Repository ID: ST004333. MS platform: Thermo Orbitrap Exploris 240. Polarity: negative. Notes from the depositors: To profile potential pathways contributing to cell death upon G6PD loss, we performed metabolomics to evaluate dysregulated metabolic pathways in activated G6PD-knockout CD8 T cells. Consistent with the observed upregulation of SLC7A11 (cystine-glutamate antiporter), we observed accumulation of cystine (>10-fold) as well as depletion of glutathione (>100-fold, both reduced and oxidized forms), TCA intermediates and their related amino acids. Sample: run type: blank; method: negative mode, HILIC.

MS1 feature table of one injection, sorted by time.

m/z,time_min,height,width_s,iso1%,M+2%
202.987,11.94,6.3e3,68,-,-
353.881,11.94,3.6e3,25,-,-
367.874,11.97,3.8e3,39,-,-
125.900,12.00,5.1e3,14,-,-
141.013,12.03,1.3e4,59,-,-
368.869,12.03,4.2e3,125,-,-
364.902,12.03,3.7e3,120,-,-
366.875,12.03,3.6e3,47,-,-
206.975,12.03,3.4e3,11,-,-
323.889,12.06,6.3e3,167,-,-
113.024,12.06,3.6e3,68,-,-
257.015,12.09,3.6e3,145,-,-
198.991,12.09,3.5e3,134,-,-
143.035,12.09,3.4e3,14,-,-
301.932,12.12,3.8e3,43,-,-
213.149,12.12,3.6e3,86,-,-
272.958,12.12,3.5e3,27,-,-
230.936,12.12,3.4e3,34,-,-
238.093,12.12,3.4e3,9,-,-
156.005,12.15,4.4e3,160,-,-
498.845,12.15,4.1e3,52,-,-
242.220,12.15,3.6e3,46,-,-
111.025,12.18,3.5e3,29,-,-
212.999,12.21,5.0e3,59,-,-
204.085,12.24,4.4e3,291,-,-
188.935,12.24,4.3e3,18,-,-
322.885,12.26,5.9e3,32,-,-
125.900,12.26,5.7e3,20,-,-
121.016,12.32,1.2e4,41,-,-
114.936,12.32,5.5e3,68,-,-
187.010,12.32,3.9e3,36,-,-
145.979,12.32,3.7e3,68,-,-
220.990,12.35,4.6e3,157,-,-
113.989,12.35,4.5e3,32,-,-
267.091,12.35,3.8e3,34,-,-
71.013,12.41,3.9e3,16,-,-
341.923,12.44,6.7e3,158,-,-
304.897,12.44,6.3e3,162,-,-
346.888,12.44,5.1e3,183,-,-
365.880,12.44,3.5e3,20,-,-
399.871,12.47,4.4e3,57,-,-
401.902,12.47,3.7e3,46,-,-
145.027,12.47,3.7e3,111,-,-
279.961,12.50,5.3e3,174,-,-
422.842,12.50,4.8e3,133,-,-
340.924,12.53,4.0e4,170,-,-
380.916,12.53,1.1e4,165,-,-
526.819,12.53,8.4e3,164,-,-
262.929,12.53,3.3e3,27,-,-
458.839,12.56,3.8e3,27,-,-
205.916,12.56,3.8e3,37,-,-
422.927,12.59,1.2e4,164,-,-
339.927,12.62,1.0e4,152,-,-
302.939,12.65,1.0e4,175,-,-
504.837,12.65,6.4e3,162,-,-
223.002,12.65,5.5e3,197,-,-
373.868,12.65,5.2e3,46,-,-
300.979,12.65,4.9e3,148,-,-
380.862,12.65,4.7e3,161,-,-
342.921,12.65,4.3e3,85,-,-
520.812,12.65,3.7e3,98,-,-
114.936,12.68,5.4e3,19,-,-
424.880,12.68,4.1e3,60,-,-
376.871,12.68,3.9e3,66,-,-
165.020,12.71,5.3e3,11,-,-
168.030,12.71,3.4e3,59,-,-
384.942,12.74,3.8e3,107,-,-
109.015,12.77,4.5e3,23,-,-
294.179,12.77,4.5e3,205,-,-
215.092,12.77,3.6e3,77,-,-
349.890,12.80,4.8e3,32,-,-
213.077,12.86,3.6e3,25,-,-
357.878,12.89,6.3e3,195,-,-
227.717,12.89,6.0e3,18,-,-
322.885,12.89,4.9e3,72,-,-
408.855,12.89,4.8e3,36,-,-
281.151,12.89,4.8e3,183,-,-
246.904,12.89,4.2e3,167,-,-
434.843,12.89,4.2e3,21,-,-
230.936,12.89,3.6e3,35,-,-
125.900,12.92,1.4e4,38,-,-
512.833,12.92,6.2e3,198,-,-
364.872,12.92,4.1e3,46,-,-
407.859,12.92,4.1e3,44,-,-
365.880,12.92,3.9e3,16,-,-
206.974,12.92,3.4e3,21,-,-
331.878,12.95,4.8e3,86,-,-
296.908,12.95,3.8e3,35,-,-
123.902,12.97,4.2e4,81,-,-
149.945,12.97,6.9e3,131,-,-
366.844,12.97,3.7e3,33,-,-
165.019,13.00,2.4e4,41,-,-
302.890,13.00,4.7e3,124,-,-
297.904,13.00,4.7e3,113,-,-
522.806,13.00,4.6e3,52,-,-
127.897,13.00,4.5e3,83,-,-
344.877,13.00,4.4e3,16,-,-
216.082,13.00,4.1e3,162,-,-
344.853,13.00,4.1e3,31,-,-
117.004,13.00,3.9e3,14,-,-
116.035,13.00,3.5e3,87,-,-
438.907,13.00,3.5e3,17,-,-
347.886,13.03,9.4e3,22,-,-
291.895,13.03,6.4e3,53,-,-
384.859,13.03,5.4e3,86,-,-
342.897,13.03,4.7e3,35,-,-
90.010,13.03,4.1e3,51,-,-
528.807,13.03,3.4e3,29,-,-
147.946,13.06,1.7e4,114,-,-
311.897,13.06,4.6e3,22,-,-
474.884,13.06,4.5e3,77,-,-
498.845,13.06,4.2e3,37,-,-
231.087,13.06,3.9e3,32,-,-
268.963,13.06,3.8e3,19,-,-
217.108,13.06,3.5e3,37,-,-
142.051,13.06,3.4e3,70,-,-
490.850,13.06,3.4e3,26,-,-
273.917,13.06,3.4e3,17,-,-
219.051,13.09,1.6e4,17,-,-
434.855,13.09,5.8e3,116,-,-
71.014,13.09,4.9e3,29,-,-
203.092,13.09,4.9e3,60,-,-
355.873,13.09,4.4e3,38,-,-
498.833,13.09,4.0e3,12,-,-
297.898,13.09,3.8e3,21,-,-
288.940,13.12,3.9e3,57,-,-
204.904,13.12,3.5e3,17,-,-
147.019,13.12,3.4e3,27,-,-
238.870,13.15,6.6e4,24,-,-
162.893,13.15,3.4e4,22,-,-
236.870,13.15,3.1e4,22,-,-
242.873,13.15,3.0e4,24,-,-
239.871,13.15,3.0e4,24,-,-
159.894,13.15,1.9e4,22,-,-
161.894,13.15,1.3e4,19,-,-
156.895,13.15,1.2e4,24,-,-
164.895,13.15,1.2e4,22,-,-
115.004,13.15,1.2e4,41,-,-
421.853,13.15,6.5e3,170,-,-
262.852,13.15,4.9e3,14,-,-
476.854,13.15,4.9e3,22,-,-
217.836,13.15,4.9e3,67,-,-
308.894,13.15,4.6e3,45,-,-
203.056,13.15,4.5e3,51,-,-
240.871,13.17,9.1e4,24,-,-
237.871,13.17,5.5e4,24,-,-
160.893,13.17,2.0e4,22,-,-
215.837,13.17,1.0e4,81,-,-
158.893,13.17,8.2e3,24,-,-
256.909,13.17,6.6e3,20,-,-
191.056,13.17,5.9e3,56,-,-
222.968,13.17,5.5e3,159,-,-
217.071,13.17,4.8e3,17,-,-
410.882,13.17,4.7e3,64,-,-
450.829,13.17,4.4e3,42,-,-
158.009,13.17,4.0e3,17,-,-
233.103,13.17,3.7e3,31,-,-
231.978,13.17,3.6e3,113,-,-
234.872,13.20,5.0e4,24,-,-
147.030,13.20,1.4e4,24,-,-
339.895,13.20,5.7e3,63,-,-
205.071,13.20,5.4e3,53,-,-
199.007,13.20,3.6e3,24,-,-
256.927,13.23,1.1e4,52,-,-
188.944,13.23,8.9e3,63,-,-
338.878,13.23,4.0e3,12,-,-
225.004,13.23,3.4e3,10,-,-
216.934,13.26,7.4e3,42,-,-
177.040,13.26,6.4e3,43,-,-
318.848,13.26,5.7e3,22,-,-
428.931,13.26,3.6e3,20,-,-
198.965,13.29,6.5e3,50,-,-
316.847,13.29,4.0e3,19,-,-
200.945,13.31,9.9e4,5,-,-
210.972,13.31,4.3e3,35,-,-
114.020,13.31,3.7e3,38,-,-
88.988,13.34,8.5e4,40,-,-
192.955,13.34,4.8e4,8,-,-
118.942,13.34,3.5e4,8,-,-
224.906,13.34,3.2e4,10,-,-
240.938,13.34,3.0e4,10,-,-
306.909,13.34,2.3e4,13,-,-
264.899,13.34,1.9e4,10,-,-
282.948,13.34,1.7e4,10,-,-
330.871,13.34,1.5e4,10,-,-
260.873,13.34,1.3e4,5,-,-
108.934,13.34,1.3e4,7,-,-
258.894,13.34,1.2e4,10,-,-
148.965,13.34,1.1e4,10,-,-
216.909,13.34,1.1e4,7,-,-
236.912,13.34,9.5e3,8,-,-
342.876,13.34,9.1e3,8,-,-
370.863,13.34,8.9e3,10,-,-
216.919,13.34,8.6e3,10,-,-
346.901,13.34,7.2e3,15,-,-
214.898,13.34,7.0e3,7,-,-
280.870,13.34,6.7e3,10,-,-
364.858,13.34,6.7e3,10,-,-
322.941,13.34,6.6e3,12,-,-
314.889,13.34,6.0e3,7,-,-
